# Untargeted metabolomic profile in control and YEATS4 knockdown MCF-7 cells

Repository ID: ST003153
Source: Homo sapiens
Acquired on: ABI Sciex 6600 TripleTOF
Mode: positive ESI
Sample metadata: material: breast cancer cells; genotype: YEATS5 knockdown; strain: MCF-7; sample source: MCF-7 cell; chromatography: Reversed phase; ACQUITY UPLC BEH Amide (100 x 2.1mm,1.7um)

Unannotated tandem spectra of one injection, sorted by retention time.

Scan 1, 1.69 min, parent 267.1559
m/z=81.0466, I=44;
m/z=98.9861, I=30;
m/z=122.0747, I=100;
m/z=123.0845, I=25;
m/z=124.0907, I=14;
m/z=167.0953, I=14;
m/z=209.1487, I=17;
m/z=237.1425, I=14;
m/z=239.1594, I=22;
m/z=267.1579, I=14

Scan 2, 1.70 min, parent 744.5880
m/z=184.0795, I=96;
m/z=603.5597, I=6;
m/z=744.5876, I=100

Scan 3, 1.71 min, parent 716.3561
m/z=184.0776, I=35;
m/z=575.5294, I=100

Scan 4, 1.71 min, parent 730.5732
m/z=184.0795, I=100;
m/z=730.5687, I=84

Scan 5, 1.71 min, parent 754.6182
m/z=184.0795, I=100;
m/z=695.4910, I=5;
m/z=730.5687, I=75

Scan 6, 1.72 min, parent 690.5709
m/z=125.0048, I=3;
m/z=184.0793, I=100;
m/z=549.5084, I=51

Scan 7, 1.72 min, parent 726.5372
m/z=86.0962, I=2;
m/z=146.9892, I=4;
m/z=184.0774, I=17;
m/z=521.4709, I=1;
m/z=543.4535, I=8;
m/z=549.5248, I=2;
m/z=585.5143, I=6;
m/z=667.4589, I=19;
m/z=690.5327, I=1;
m/z=726.5319, I=100

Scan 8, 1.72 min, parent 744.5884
m/z=184.0793, I=88;
m/z=603.5625, I=6;
m/z=744.5906, I=100

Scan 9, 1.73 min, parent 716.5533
m/z=184.0812, I=38;
m/z=575.5288, I=100

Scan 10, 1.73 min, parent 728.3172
m/z=184.0793, I=100;
m/z=575.5187, I=24;
m/z=587.5259, I=3;
m/z=716.5544, I=8

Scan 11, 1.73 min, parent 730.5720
m/z=184.0812, I=100;
m/z=730.5679, I=76

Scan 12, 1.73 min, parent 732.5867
m/z=184.0812, I=100;
m/z=730.5679, I=8;
m/z=732.5864, I=79

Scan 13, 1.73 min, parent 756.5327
m/z=184.0793, I=100;
m/z=732.5902, I=43

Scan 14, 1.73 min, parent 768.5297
m/z=184.0793, I=34;
m/z=627.5575, I=11;
m/z=709.4545, I=4;
m/z=756.5880, I=100

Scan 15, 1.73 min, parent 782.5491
m/z=184.0793, I=100;
m/z=723.5159, I=4

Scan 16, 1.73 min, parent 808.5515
m/z=184.0774, I=100;
m/z=262.0618, I=5;
m/z=782.5954, I=55

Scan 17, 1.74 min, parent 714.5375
m/z=184.0794, I=16;
m/z=573.5115, I=100;
m/z=714.5399, I=18

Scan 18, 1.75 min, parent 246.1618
m/z=58.9962, I=100;
m/z=67.0564, I=60;
m/z=69.0727, I=60;
m/z=81.0756, I=60;
m/z=87.0298, I=60;
m/z=88.0265, I=40;
m/z=101.0464, I=40;
m/z=102.0448, I=40;
m/z=136.0638, I=40;
m/z=142.1667, I=60

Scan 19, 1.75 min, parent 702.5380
m/z=184.0813, I=100;
m/z=561.5159, I=6;
m/z=702.5393, I=47

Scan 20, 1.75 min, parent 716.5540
m/z=184.0813, I=44;
m/z=575.5292, I=100;
m/z=702.5430, I=7;
m/z=716.5512, I=22

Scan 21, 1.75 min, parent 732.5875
m/z=184.0813, I=100;
m/z=732.5831, I=81

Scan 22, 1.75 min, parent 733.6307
m/z=184.0813, I=100;
m/z=185.0837, I=9

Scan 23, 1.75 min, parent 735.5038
m/z=184.0813, I=71;
m/z=185.0837, I=18;
m/z=186.0831, I=8;
m/z=733.5914, I=100

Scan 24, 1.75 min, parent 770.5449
m/z=86.1002, I=3;
m/z=162.9608, I=7;
m/z=166.0702, I=3;
m/z=184.0794, I=100;
m/z=185.0780, I=12;
m/z=186.0831, I=6;
m/z=629.5698, I=9;
m/z=711.4590, I=44;
m/z=735.5988, I=64

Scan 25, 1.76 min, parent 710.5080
m/z=80.9339, I=9;
m/z=117.0483, I=9;
m/z=120.9699, I=9;
m/z=133.1063, I=9;
m/z=162.9177, I=9;
m/z=164.0119, I=28;
m/z=184.0812, I=38;
m/z=285.2469, I=19;
m/z=569.4797, I=100;
m/z=710.5145, I=38

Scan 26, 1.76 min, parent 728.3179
m/z=184.0793, I=100;
m/z=669.4612, I=3

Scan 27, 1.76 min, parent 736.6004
m/z=184.0793, I=74;
m/z=185.0798, I=21;
m/z=186.0811, I=30;
m/z=187.0832, I=5;
m/z=311.2690, I=6;
m/z=595.5002, I=100;
m/z=669.4794, I=3;
m/z=728.5488, I=28;
m/z=736.5938, I=88

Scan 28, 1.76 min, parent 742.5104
m/z=184.0793, I=58;
m/z=595.5002, I=5;
m/z=601.5343, I=100;
m/z=683.4238, I=7;
m/z=736.5976, I=12

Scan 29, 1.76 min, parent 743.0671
m/z=86.0975, I=11;
m/z=184.0793, I=100;
m/z=185.0894, I=8;
m/z=476.3336, I=8;
m/z=601.5446, I=77;
m/z=602.5481, I=69;
m/z=683.4348, I=11;
m/z=684.4418, I=11;
m/z=731.5486, I=8;
m/z=732.5943, I=8

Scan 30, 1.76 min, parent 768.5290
m/z=86.1001, I=10;
m/z=162.9661, I=10;
m/z=184.0774, I=100;
m/z=185.0856, I=5;
m/z=585.4976, I=10;
m/z=602.5481, I=10;
m/z=626.5583, I=10;
m/z=627.5683, I=81;
m/z=709.4547, I=73;
m/z=742.5521, I=7

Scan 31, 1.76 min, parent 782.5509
m/z=86.1001, I=3;
m/z=184.0793, I=100;
m/z=723.5237, I=5

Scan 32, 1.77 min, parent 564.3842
m/z=64.9250, I=11;
m/z=87.0403, I=11;
m/z=89.0619, I=79;
m/z=96.8555, I=11;
m/z=132.9021, I=11;
m/z=133.0917, I=100;
m/z=177.1181, I=44;
m/z=195.1082, I=11;
m/z=221.1487, I=22;
m/z=547.3495, I=44

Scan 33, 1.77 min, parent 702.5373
m/z=184.0793, I=100;
m/z=547.4876, I=4;
m/z=561.5124, I=6;
m/z=702.5316, I=49

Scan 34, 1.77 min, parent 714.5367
m/z=184.0831, I=44;
m/z=561.5024, I=4;
m/z=573.5079, I=100;
m/z=655.4449, I=5;
m/z=702.5353, I=35;
m/z=714.5359, I=26

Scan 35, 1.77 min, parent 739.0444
m/z=121.0998, I=5;
m/z=184.0870, I=8;
m/z=311.2690, I=8;
m/z=313.2856, I=5;
m/z=329.2853, I=5;
m/z=352.9488, I=5;
m/z=573.5113, I=47;
m/z=597.5117, I=49;
m/z=598.5083, I=100;
m/z=714.5397, I=8

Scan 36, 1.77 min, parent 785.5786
m/z=86.0975, I=5;
m/z=184.0774, I=100;
m/z=185.0836, I=18

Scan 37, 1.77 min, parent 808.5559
m/z=86.0975, I=5;
m/z=184.0793, I=100;
m/z=262.0596, I=10;
m/z=785.6141, I=16

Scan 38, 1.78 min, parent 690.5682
m/z=184.0777, I=100;
m/z=549.5061, I=45

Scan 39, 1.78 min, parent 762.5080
m/z=184.0815, I=84;
m/z=185.0820, I=14;
m/z=186.0833, I=7;
m/z=621.5143, I=6;
m/z=718.5737, I=100

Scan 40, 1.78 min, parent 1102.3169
m/z=184.0796, I=41;
m/z=185.0859, I=10;
m/z=186.0891, I=7;
m/z=282.9851, I=7;
m/z=339.2991, I=7;
m/z=341.7680, I=7;
m/z=368.1242, I=7;
m/z=621.5179, I=13;
m/z=733.5923, I=13;
m/z=762.6319, I=100

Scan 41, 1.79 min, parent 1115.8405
m/z=378.4310, I=12;
m/z=416.8871, I=12;
m/z=441.3922, I=12;
m/z=569.7656, I=12;
m/z=692.3041, I=12;
m/z=736.6483, I=12;
m/z=754.5536, I=12;
m/z=893.5950, I=12;
m/z=1102.3131, I=18;
m/z=1115.8485, I=100

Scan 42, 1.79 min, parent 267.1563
m/z=81.0466, I=43;
m/z=122.0747, I=100;
m/z=123.0814, I=28;
m/z=139.1037, I=57;
m/z=167.1025, I=28;
m/z=209.1467, I=43;
m/z=219.1306, I=28;
m/z=239.1616, I=43;
m/z=249.1483, I=28;
m/z=267.1602, I=28

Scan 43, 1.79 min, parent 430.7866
m/z=86.1003, I=33;
m/z=98.9847, I=33;
m/z=122.0747, I=33;
m/z=237.1078, I=33;
m/z=239.1551, I=33;
m/z=259.8873, I=29;
m/z=260.7149, I=29;
m/z=261.2507, I=29;
m/z=293.1917, I=100;
m/z=319.1941, I=33

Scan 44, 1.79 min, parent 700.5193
m/z=86.0964, I=8;
m/z=117.1321, I=6;
m/z=146.9861, I=8;
m/z=184.0777, I=100;
m/z=517.4489, I=8;
m/z=549.4962, I=35;
m/z=559.4969, I=8;
m/z=641.4568, I=29;
m/z=690.5340, I=60

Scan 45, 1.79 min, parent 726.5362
m/z=86.0977, I=4;
m/z=146.9844, I=2;
m/z=184.0777, I=8;
m/z=521.4719, I=3;
m/z=543.4578, I=6;
m/z=585.5087, I=1;
m/z=641.4496, I=1;
m/z=667.4638, I=20;
m/z=700.5003, I=2;
m/z=726.5408, I=100

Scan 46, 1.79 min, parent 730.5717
m/z=184.0796, I=100;
m/z=730.5693, I=70

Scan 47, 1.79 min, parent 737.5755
m/z=184.0815, I=47;
m/z=730.5693, I=100

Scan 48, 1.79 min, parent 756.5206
m/z=184.0796, I=100

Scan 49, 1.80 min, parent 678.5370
m/z=184.0815, I=100;
m/z=678.5396, I=41

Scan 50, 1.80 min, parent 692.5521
m/z=184.0815, I=100;
m/z=678.5360, I=7;
m/z=692.5517, I=38

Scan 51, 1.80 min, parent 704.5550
m/z=184.0815, I=100;
m/z=704.5529, I=61

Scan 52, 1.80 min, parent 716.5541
m/z=184.0815, I=86;
m/z=575.5297, I=41;
m/z=704.5566, I=100;
m/z=716.5593, I=12

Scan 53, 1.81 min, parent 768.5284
m/z=86.0976, I=6;
m/z=184.0777, I=42;
m/z=361.2910, I=4;
m/z=575.5264, I=100;
m/z=585.5119, I=4;
m/z=625.5499, I=4;
m/z=627.5515, I=33;
m/z=709.4556, I=22;
m/z=716.5631, I=27;
m/z=768.5344, I=90

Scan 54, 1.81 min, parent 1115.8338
m/z=140.9646, I=24;
m/z=156.8179, I=12;
m/z=184.0777, I=24;
m/z=403.2498, I=24;
m/z=627.5620, I=24;
m/z=695.7064, I=24;
m/z=709.4556, I=37;
m/z=751.5915, I=24;
m/z=768.5267, I=88;
m/z=1115.8387, I=100

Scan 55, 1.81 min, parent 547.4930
m/z=69.0716, I=40;
m/z=81.0731, I=40;
m/z=83.0886, I=60;
m/z=95.0906, I=60;
m/z=97.1047, I=60;
m/z=123.1266, I=40;
m/z=135.1181, I=40;
m/z=219.2137, I=60;
m/z=221.9606, I=40;
m/z=237.2311, I=100

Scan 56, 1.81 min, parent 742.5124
m/z=86.0989, I=4;
m/z=162.9574, I=8;
m/z=184.0796, I=42;
m/z=476.3250, I=4;
m/z=559.5034, I=5;
m/z=601.5385, I=100;
m/z=683.4393, I=24;
m/z=742.5148, I=80

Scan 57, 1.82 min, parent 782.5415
m/z=184.0777, I=100;
m/z=262.0622, I=9;
m/z=723.5246, I=4;
m/z=776.6165, I=4

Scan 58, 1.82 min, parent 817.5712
m/z=59.0502, I=6;
m/z=121.9706, I=6;
m/z=184.0796, I=73;
m/z=222.2664, I=6;
m/z=247.7283, I=6;
m/z=762.5424, I=9;
m/z=782.5888, I=100;
m/z=783.6074, I=9;
m/z=799.5975, I=12;
m/z=817.5805, I=54

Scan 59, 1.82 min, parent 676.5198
m/z=184.0797, I=100;
m/z=676.5209, I=31

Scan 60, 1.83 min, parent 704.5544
m/z=184.0797, I=100;
m/z=704.5534, I=63
